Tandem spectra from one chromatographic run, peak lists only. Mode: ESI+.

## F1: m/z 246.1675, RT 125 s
86.1140|239
103.0731|154
132.0276|507
144.1014|179
187.0937|999
188.0693|157
216.0902|185
219.0170|165
219.0729|171
219.1584|179
224.1243|222
225.0608|196
229.1458|157
246.1679|817

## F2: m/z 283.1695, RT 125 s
89.0595|999
133.0814|664
139.9979|287
161.0655|344
168.0710|287
168.0942|330
177.1145|476
214.2102|287
218.0990|311
223.1008|594
243.0680|316
264.1435|287
265.1550|353
274.1242|292

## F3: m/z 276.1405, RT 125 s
116.0336|580
157.0345|389
162.0366|999
163.0449|419
166.0619|413
170.9941|407
180.9571|426
183.0568|413
189.0507|383
207.0958|715
217.0744|401
230.1048|407
234.1681|432
255.1037|376

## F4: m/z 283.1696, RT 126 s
89.0595|642
99.1190|331
133.0861|999
143.1057|421
161.0655|326
177.1141|452
183.0756|321
195.1105|489
223.0935|910
233.0282|310
240.1693|389
252.1655|336
275.1005|326
281.0410|347

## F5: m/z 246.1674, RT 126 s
130.0436|224
132.0264|999
133.0155|268
139.0504|253
151.0716|239
161.0605|253
183.0298|253
187.0971|409
202.1507|235
226.0651|239
230.1078|235
230.1924|228
233.0942|326
237.0642|235

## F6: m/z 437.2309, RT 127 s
174.1130|136
175.0096|136
195.0817|142
200.0875|138
223.0922|178
225.0906|172
235.1018|149
237.1084|214
239.1183|228
255.0624|159
335.1720|136
379.1234|151
402.4914|138
437.2359|999

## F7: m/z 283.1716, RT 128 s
89.0613|399
133.0848|345
139.1537|153
177.1115|256
211.0266|153
223.0963|184
236.0998|161
243.2262|151
253.1556|153
263.1028|181
265.1632|207
266.1364|153
267.1568|225
283.1699|999

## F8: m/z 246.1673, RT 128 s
85.0284|208
86.0956|100
116.0673|115
132.0279|494
149.0286|125
161.0553|111
165.0580|106
187.0960|200
203.9771|104
204.9532|113
207.1043|125
215.0499|102
233.0911|143
246.1676|999

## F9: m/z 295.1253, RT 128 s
120.0792|616
133.0981|465
136.0740|609
166.0855|999
174.9359|402
182.0187|396
187.0963|389
202.0799|389
213.0494|371
245.0422|389
246.9839|364
249.1650|364
266.0804|389
279.1989|358

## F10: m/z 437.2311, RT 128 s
174.0446|116
207.1072|173
223.0890|333
233.0746|145
235.0886|129
236.9507|116
254.1509|133
263.0802|133
299.0781|131
315.0284|143
336.0505|122
345.4110|152
435.1839|145
437.2353|999

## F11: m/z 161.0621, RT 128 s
100.9913|240
113.0340|226
120.0352|226
125.0561|199
126.0384|243
127.0784|196
129.0604|203
137.0627|209
138.0456|506
139.0504|375
148.0413|240
148.0589|233
153.0644|230
161.0648|999

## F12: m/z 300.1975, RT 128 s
89.0609|248
133.0862|306
173.0352|241
177.1113|270
202.0508|284
203.1139|237
223.0903|510
226.0411|230
227.1106|262
241.0366|303
255.0972|233
268.0659|514
279.0392|255
283.1770|999

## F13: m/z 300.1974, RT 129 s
97.0238|287
133.0863|634
134.0849|314
139.0762|301
170.0557|435
208.0821|439
218.0488|333
239.2354|273
248.0515|305
258.2488|301
268.0721|559
277.0811|301
282.1630|273
283.1732|999

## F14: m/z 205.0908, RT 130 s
105.0689|335
112.0873|282
128.9858|345
142.0303|356
143.0163|308
151.0730|292
158.1306|627
166.0438|340
169.0831|765
169.1097|298
177.0242|319
188.0717|802
193.0780|356
205.0888|999

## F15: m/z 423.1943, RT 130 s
108.9891|166
123.0437|159
139.0380|281
213.1046|140
223.0948|999
225.0683|180
225.1036|352
268.0716|157
291.1184|140
313.0286|182
326.1245|143
355.2712|157
373.1365|140
403.1622|140

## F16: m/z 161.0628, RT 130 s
104.0249|83
107.0118|73
112.9896|70
118.0483|72
119.0017|73
124.0476|84
126.0417|130
130.0458|72
130.0822|70
139.0523|348
141.9544|65
142.9949|74
144.0762|68
161.0643|999

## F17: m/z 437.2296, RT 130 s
164.0724|80
195.0854|111
203.0770|74
209.0882|79
223.0936|273
251.1243|80
255.1227|85
280.0009|77
309.0553|102
311.1442|75
358.1845|88
386.2245|85
403.0943|101
437.2343|999

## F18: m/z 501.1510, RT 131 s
241.0768|147
242.1843|174
250.0680|159
275.0508|183
280.1441|166
282.1296|142
297.1343|152
299.0938|138
299.1506|174
349.1867|142
424.1486|145
447.1643|159
471.1034|142
501.1574|999

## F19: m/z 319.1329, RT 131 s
95.0850|139
127.0739|148
136.0881|136
167.0713|139
182.0572|206
190.2016|136
194.0579|141
201.1137|150
216.1369|143
241.0891|146
274.0878|146
290.1148|146
298.0725|150
319.1354|999

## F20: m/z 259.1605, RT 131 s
100.0405|500
101.0603|550
114.0930|542
156.1316|999
157.1292|626
161.0679|745
222.1263|516
223.0498|516
238.0794|525
241.1496|753
242.1428|626
245.0796|610
248.0955|576
249.1185|550

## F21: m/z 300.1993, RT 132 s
89.0593|182
133.0848|152
153.0768|105
167.0482|129
177.1126|215
184.0694|112
207.0271|102
226.1070|109
268.0666|183
277.0847|185
282.1642|105
283.1763|999
284.1830|110
298.6826|99

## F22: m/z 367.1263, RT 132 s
116.0673|158
181.0401|156
189.0426|266
205.0901|187
233.0714|355
251.0790|206
277.0976|196
295.0135|160
321.1202|999
322.1237|230
365.1257|242
365.1656|309
365.2076|185
367.1255|244

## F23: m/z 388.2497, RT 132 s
89.0625|295
101.0724|248
128.0540|333
133.0835|594
173.0720|273
177.1170|435
185.0808|282
212.0050|256
243.0866|269
259.0991|278
319.1325|265
340.2007|256
371.2243|999
386.1856|260

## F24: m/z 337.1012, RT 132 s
130.0913|311
163.0646|372
223.0941|328
242.1907|328
268.0686|383
291.1939|311
295.0443|339
297.1265|300
307.0749|366
313.0993|300
319.1665|405
327.6612|328
335.1849|339
337.1049|999

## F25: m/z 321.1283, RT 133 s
185.0873|196
188.0695|163
201.1119|267
203.9971|160
204.0681|202
230.1259|160
232.0683|168
242.9997|157
264.0852|174
267.0529|160
302.1632|160
310.0149|168
319.1361|626
321.1279|999

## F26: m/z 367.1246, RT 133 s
86.0955|114
166.0876|111
181.0481|128
195.0885|111
233.0678|318
234.0645|116
261.1727|121
321.1227|999
322.1281|278
322.1903|128
336.6638|109
340.2925|130
365.1412|204
365.1620|341

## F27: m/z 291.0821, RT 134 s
123.0419|659
135.0801|335
139.0395|999
161.0620|421
165.0518|491
193.0809|347
205.0844|352
207.0604|358
213.0495|341
223.1242|381
227.0897|329
240.0582|358
271.1240|393
291.0800|514

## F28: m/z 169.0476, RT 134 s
93.0275|575
109.1014|272
112.0038|272
124.0167|323
128.0540|328
136.0464|293
137.0557|303
139.0880|353
150.0143|323
151.0361|504
154.9961|298
155.0754|288
165.0222|333
169.0497|999

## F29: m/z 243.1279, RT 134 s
86.0973|663
95.0831|652
132.0991|641
162.0394|652
168.0839|610
192.0562|694
197.1303|999
215.0499|652
221.0865|610
224.0765|663
225.1349|610
227.1676|621
233.0061|641
241.0676|673

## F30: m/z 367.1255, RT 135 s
166.1157|284
173.0850|302
177.0587|342
195.0891|329
223.0885|573
241.8036|320
314.1355|275
321.1234|768
324.2075|364
326.1930|289
347.1740|289
359.1118|333
365.1436|999
365.1571|369

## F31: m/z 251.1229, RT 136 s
86.0991|60
137.0347|60
171.0486|81
171.1111|63
186.0361|64
189.0806|65
193.9723|67
198.1272|62
209.0018|60
210.0620|61
211.1249|66
219.0521|61
224.2045|79
251.1242|999

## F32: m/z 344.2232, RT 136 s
95.0511|233
133.0874|243
139.0410|269
148.9872|229
168.0528|222
183.0735|236
185.0824|599
201.0880|229
248.1676|243
259.0673|269
287.0921|222
325.0830|243
325.1369|222
327.2012|999

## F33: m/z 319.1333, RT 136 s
153.0890|199
182.1288|203
186.0741|243
187.1064|368
202.0819|216
222.0789|203
236.0997|216
252.1306|236
278.0586|219
281.1076|203
302.1872|236
317.1195|321
317.2052|213
319.1362|999

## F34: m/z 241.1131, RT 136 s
129.0627|158
145.0154|174
149.0917|250
151.0446|166
163.0823|176
181.0827|999
182.0858|239
197.1243|323
206.0669|168
207.1372|189
215.0695|181
216.9423|205
235.0524|171
241.1151|510

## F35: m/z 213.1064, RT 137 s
125.9850|999
129.0491|688
134.0503|733
135.0773|677
141.1351|743
153.0693|710
161.0629|799
177.0507|899
190.0095|733
191.0562|777
192.0671|710
195.1042|733
197.1255|655
205.0696|666

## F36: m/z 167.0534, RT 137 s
84.0505|495
84.9618|999
107.0863|399
116.0286|535
125.9850|815
126.0350|423
136.0556|519
141.0571|440
143.9993|535
145.0106|567
148.0437|447
149.0237|719
155.0629|551
160.8331|431

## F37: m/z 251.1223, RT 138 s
123.0433|970
124.0410|899
178.0877|885
180.9436|799
190.0562|828
202.2072|942
209.9553|842
219.1582|999
220.1286|828
225.0248|828
230.0926|955
233.1275|856
234.1040|955
240.0943|927

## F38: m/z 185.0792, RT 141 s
111.0474|314
141.0500|314
143.0050|291
143.9938|462
151.1106|296
153.0551|967
161.0679|389
162.0697|291
162.9628|301
167.1015|291
170.0661|356
175.0332|310
175.0559|338
185.0795|999

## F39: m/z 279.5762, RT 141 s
143.0102|528
163.0263|553
167.0629|999
179.0850|636
183.0674|528
185.0772|949
195.0965|553
199.0387|520
200.0479|495
219.0521|528
223.0532|644
232.0591|553
259.0597|867
263.1080|495

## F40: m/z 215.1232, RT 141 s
101.1164|197
110.9719|161
155.1035|330
164.0495|166
170.0998|175
174.9648|175
179.0983|248
185.0574|169
188.0885|166
194.0721|150
197.1597|161
198.9235|186
208.1223|166
215.1250|999

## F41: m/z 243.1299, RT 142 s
84.0469|138
86.0622|150
86.0938|476
97.0259|265
129.0582|146
132.1006|632
166.0876|144
168.1062|148
173.0274|136
189.1218|138
197.1264|434
200.1156|188
208.0420|136
243.1322|999

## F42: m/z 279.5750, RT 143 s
88.0373|286
165.0735|286
169.0499|484
172.0394|295
183.0677|273
185.0737|343
189.0097|286
217.0380|308
219.1025|440
259.0657|308
268.0688|999
269.0766|273
272.1246|273
277.0723|273

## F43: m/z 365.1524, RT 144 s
139.0506|200
166.1775|96
167.0711|290
181.0472|91
185.1335|90
192.0508|87
198.9772|90
221.0808|118
272.0524|113
305.1541|260
330.2062|81
353.2190|85
363.1622|999
365.1566|605

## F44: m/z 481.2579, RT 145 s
97.0259|47
185.0778|79
225.0876|47
237.1153|46
241.1444|76
251.1268|144
257.0400|51
265.0860|53
272.0292|49
281.0994|84
283.1506|55
307.1271|55
479.1100|52
481.2616|999

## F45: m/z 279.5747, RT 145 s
123.0434|387
137.0557|400
191.0233|464
201.0571|412
213.0728|432
224.0289|438
231.0779|412
238.0550|483
245.0641|438
259.0658|999
262.1497|412
263.0996|393
268.0671|477
277.0879|400

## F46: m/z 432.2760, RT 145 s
111.0558|283
133.0792|410
177.1108|283
182.1182|290
185.0521|294
207.0528|279
227.1076|275
265.1520|457
267.1341|287
345.0524|275
387.0660|279
415.2539|875
416.2529|333
432.2823|999

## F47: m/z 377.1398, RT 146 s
113.0319|91
129.1012|83
158.9934|87
209.1112|104
233.1671|87
243.0586|91
279.1390|91
283.1201|97
319.1383|349
320.1461|87
355.7029|93
358.1017|86
375.2396|96
377.1414|999

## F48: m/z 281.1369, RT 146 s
103.0549|339
121.0272|327
137.0930|450
158.9909|333
207.1158|339
227.0476|364
244.1272|358
259.0702|512
263.1254|530
268.0778|333
269.0763|524
271.1698|395
279.1357|376
281.1378|999

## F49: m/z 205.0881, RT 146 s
105.0322|126
117.0148|148
129.9801|115
135.9419|117
148.0583|137
161.0705|143
172.0549|176
173.1164|167
176.0432|152
178.1116|128
183.0795|280
187.0978|137
196.1098|132
205.0891|999

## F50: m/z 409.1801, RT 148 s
188.1105|121
195.0987|145
197.1089|132
215.1346|126
239.1433|117
298.0844|115
306.1130|126
337.1899|126
351.1726|115
388.1475|123
389.2226|121
402.2239|132
407.1883|686
409.1800|999

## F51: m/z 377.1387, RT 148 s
167.1177|131
175.0965|125
177.1064|133
205.0872|125
207.0901|167
233.0638|119
254.0780|121
270.0502|127
281.1011|129
320.1750|151
361.1420|139
375.1964|127
375.2220|173
377.1374|999

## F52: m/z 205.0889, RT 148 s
98.9923|58
99.0418|67
119.0886|77
142.0849|60
151.0545|80
154.9663|73
161.0642|82
182.1048|68
183.0751|137
184.0777|85
185.0548|82
193.0643|63
195.0633|71
205.0900|999

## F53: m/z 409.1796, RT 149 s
146.0552|60
181.0428|55
202.0829|53
223.1481|57
232.0745|61
233.0731|53
249.1219|53
268.0803|53
304.1143|62
349.1872|88
390.1933|56
407.1861|283
407.2662|76
409.1856|999

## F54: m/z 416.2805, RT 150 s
89.0598|432
133.0866|723
134.0851|235
177.1128|516
185.0685|179
211.0846|166
226.0114|179
282.1166|166
309.1712|174
341.2001|164
371.2253|319
399.1909|210
400.9798|174
416.2862|999

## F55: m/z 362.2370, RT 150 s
83.0808|58
123.0788|59
126.1067|65
130.0482|64
152.1009|62
153.0843|61
165.0505|90
205.0845|63
227.1738|65
242.0298|65
282.1834|68
287.1082|62
341.1928|65
362.2401|999

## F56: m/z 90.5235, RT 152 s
79.0158|547
79.1182|153
81.5208|525
88.0209|999
88.5223|510
90.5247|839

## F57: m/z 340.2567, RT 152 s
89.0343|299
162.0090|321
163.0722|295
209.0796|282
209.1026|277
209.1675|894
226.1905|445
227.1748|405
277.0945|361
281.1422|286
306.9946|339
322.2478|999
323.2569|370
328.0215|330

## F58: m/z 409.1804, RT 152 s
75.0419|82
124.0455|150
158.1163|78
166.0901|89
213.0175|84
235.1375|75
284.0988|77
312.1562|88
327.0058|75
349.1820|204
364.8979|78
374.1485|84
407.1909|999
409.1831|346

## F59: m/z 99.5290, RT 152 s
76.0088|970
88.0249|999

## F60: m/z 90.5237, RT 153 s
74.9368|246
79.0174|546
79.0491|223
88.0216|999

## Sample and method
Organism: Homo sapiens
Instrument: maXis
Sample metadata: extract: ethanol-water (1:1); time: 4 months after first collection (Time2); material: hand skin swab; method: maXis Impact, ESI positive
Project: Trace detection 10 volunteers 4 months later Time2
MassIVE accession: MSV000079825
